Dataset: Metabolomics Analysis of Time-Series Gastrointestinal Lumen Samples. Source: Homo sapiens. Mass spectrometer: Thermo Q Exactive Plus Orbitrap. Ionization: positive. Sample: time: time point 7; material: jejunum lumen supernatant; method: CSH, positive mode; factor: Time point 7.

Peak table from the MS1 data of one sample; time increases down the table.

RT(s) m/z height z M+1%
469 214.0317 6.9e5 - -
469 619.5087 1.8e6 1 47
469 149.0239 1.7e6 - -
471 369.3530 1.0e6 1 29
471 149.0239 1.6e6 - -
478 214.0858 2.0e6 - -
479 141.0009 5.2e6 - -
480 131.1629 9.3e5 - -
482 214.0344 7.0e5 - -
483 149.0239 1.7e6 - -
484 861.6618 1.8e6 1 52
485 141.0010 5.6e6 - -
485 214.1022 1.1e6 - -
488 135.1021 6.9e5 - -
488 149.0239 1.6e6 - -
494 214.0320 7.5e5 - -
496 149.0239 1.7e6 - -
498 149.0239 1.7e6 - -
502 158.0276 1.7e7 - -
502 149.0239 1.8e6 - -
504 131.1634 8.4e5 - -
508 149.0239 1.9e6 - -
508 838.6650 1.0e6 1 29
510 837.6618 1.7e6 - -
513 149.0239 1.8e6 - -
513 863.6772 1.1e6 1 56
515 141.0009 5.3e6 1 7
515 214.1472 7.6e5 - -
522 214.0345 7.4e5 1 12
526 149.0239 1.8e6 - -
527 141.0010 5.6e6 1 8
528 149.0239 1.6e6 - -
529 131.1633 8.9e5 1 4
532 149.0239 2.0e6 - -
534 214.1483 7.3e5 - -
536 149.0239 1.8e6 - -
539 158.0276 1.6e7 - -
539 149.0239 1.8e6 - -
541 214.0314 6.9e5 - -
543 149.0239 1.8e6 - -
548 131.1629 1.0e6 1 4
550 139.1235 8.0e5 - -
553 149.0239 2.0e6 - -
557 149.0239 1.8e6 - -
561 131.1629 1.0e6 - -
562 149.0239 1.7e6 - -
565 214.1460 7.0e5 - -
568 149.0239 2.0e6 - -
569 214.1495 6.9e5 - -
570 158.0277 1.6e7 - -
571 149.0239 1.9e6 - -
573 885.6772 1.5e6 1 67
573 880.7218 9.8e5 1 73
575 776.6819 1.8e6 1 49
575 771.7263 1.2e6 1 55
578 214.0336 7.5e5 - -
582 214.1492 7.2e5 - -
587 149.0239 2.0e6 - -
589 214.0354 7.1e5 - -
590 149.0239 1.9e6 - -
590 429.2418 1.3e6 - -
590 131.1629 1.1e6 - -
591 214.0858 2.4e6 - -
591 803.5469 6.9e5 - -
593 214.0349 7.1e5 1 7
595 214.1451 6.7e5 - -
596 131.1629 1.1e6 - -
601 414.2712 2.6e6 - -
604 158.0276 1.6e7 - -
604 141.0009 5.5e6 1 8
605 131.1629 1.0e6 - -
607 139.1235 7.6e5 - -
613 214.1460 7.1e5 - -
614 149.0239 2.0e6 - -
614 131.1634 9.9e5 - -
617 141.0010 5.1e6 - -
617 131.1629 1.1e6 1 4
619 214.0324 7.5e5 - -
621 149.0239 2.0e6 - -
622 214.1495 7.2e5 - -
623 141.0009 5.4e6 - -
624 131.1629 1.1e6 - -
625 214.0858 2.6e6 - -
626 214.1484 8.3e5 - -
626 131.1629 1.0e6 - -
629 149.0239 2.2e6 - -
632 413.2678 9.5e6 - -
634 141.0009 5.9e6 1 7
636 777.6400 2.0e6 1 56
636 772.6847 1.1e6 - -
638 131.1629 1.2e6 - -
641 214.0303 6.5e5 - -
643 149.0239 2.2e6 - -
643 772.6848 1.0e6 1 56
643 778.6437 8.8e5 - -
645 141.0009 5.8e6 - -
645 131.1629 1.1e6 - -
647 131.1634 9.8e5 - -
656 214.1480 7.8e5 1 11
656 149.0239 2.3e6 - -
657 214.0305 6.6e5 - -
658 125.1078 6.6e5 - -
662 214.0337 7.8e5 - -
662 131.1629 1.1e6 - -
663 131.1633 1.1e6 - -
665 214.1495 7.5e5 - -
666 149.0239 2.5e6 - -
667 131.1629 1.2e6 - -
668 874.7920 5.6e6 1 60
668 897.8685 1.4e6 1 63
668 953.9312 1.2e6 1 70
668 890.7658 1.1e6 1 55
668 869.8367 6.1e6 1 59
668 939.9153 1.8e6 1 68
668 139.1235 8.3e5 - -
676 141.0009 6.2e6 - -
677 214.1485 7.9e5 - -
680 131.1629 1.3e6 - -
681 214.1451 6.8e5 - -
682 149.0239 2.5e6 - -
685 214.1480 7.8e5 - -
686 214.0309 6.5e5 - -
687 226.9523 2.7e6 - -
687 149.0239 2.6e6 - -
687 727.6392 1.6e6 1 53
687 1432.2886 6.7e5 1 93
689 367.3373 1.8e6 1 32
689 722.6838 9.5e5 1 51
689 131.1629 1.3e6 - -
690 362.9277 1.1e6 - -
696 472.9039 6.6e5 - -
697 214.1451 6.9e5 - -
699 430.9153 1.3e6 - -
701 131.1633 1.1e6 - -
703 141.0009 5.4e6 - -
706 435.3234 8.0e5 1 35
706 216.9235 7.5e5 - -
707 214.1479 8.1e5 1 14
708 141.0009 6.1e6 - -
708 214.0318 8.0e5 1 13
709 369.3421 2.7e6 - -
709 369.3316 1.9e6 - -
710 279.1601 7.8e5 - -
711 369.3528 3.6e8 1 30
711 724.6993 1.6e8 1 55
711 391.2857 3.4e7 1 25
711 1431.3647 2.9e7 1 113
711 729.6544 1.2e7 1 56
711 149.0239 6.9e6 - -
711 1076.0195 5.0e6 1 78
711 752.7311 4.5e6 1 53
711 1436.3172 3.7e6 1 122
711 243.2116 2.3e6 1 13
711 161.1330 2.0e6 1 14
711 147.1173 2.0e6 1 7
711 794.7779 1.7e6 1 65
711 181.1713 1.7e6 - -
711 175.1488 1.7e6 - -
711 1414.3387 1.5e6 1 117
711 257.2272 1.3e6 1 24
711 808.7937 1.3e6 1 65
711 159.1489 1.2e6 - -
711 135.1173 1.1e6 - -
711 219.2115 1.1e6 - -
711 159.0374 1.1e6 3 21
711 181.1765 1.1e6 - -
711 707.6732 1.0e6 - -
711 203.1801 8.9e5 - -
711 181.4222 8.9e5 - -
711 708.6748 8.7e5 - -
711 287.2745 8.5e5 - -
711 259.2431 7.6e5 - -
711 229.1961 7.5e5 - -
711 215.1802 7.4e5 - -
711 447.3484 7.2e5 - -
711 133.1016 7.2e5 - -
711 247.2430 6.9e5 - -
711 233.2274 6.8e5 - -
711 189.1644 6.7e5 - -
713 141.0009 6.2e6 1 7
715 135.1021 6.8e5 - -
715 139.1235 8.9e5 - -
716 436.3436 4.6e6 1 31
716 413.2677 6.9e6 1 26
716 435.3233 9.4e5 - -
720 214.1464 8.3e5 1 13
721 131.1629 1.4e6 - -
722 369.3528 8.3e5 1 28
724 149.0239 4.5e6 - -
724 464.3752 2.2e6 - -
727 214.0326 8.6e5 1 14
727 214.0747 6.7e5 - -
728 141.0009 6.4e6 - -
729 214.1499 8.4e5 - -
729 338.3430 9.2e5 - -
729 125.1078 8.9e5 - -
729 214.1061 6.9e5 - -
732 214.0342 8.6e5 - -
733 141.0010 5.9e6 1 8
733 149.0239 5.4e6 - -
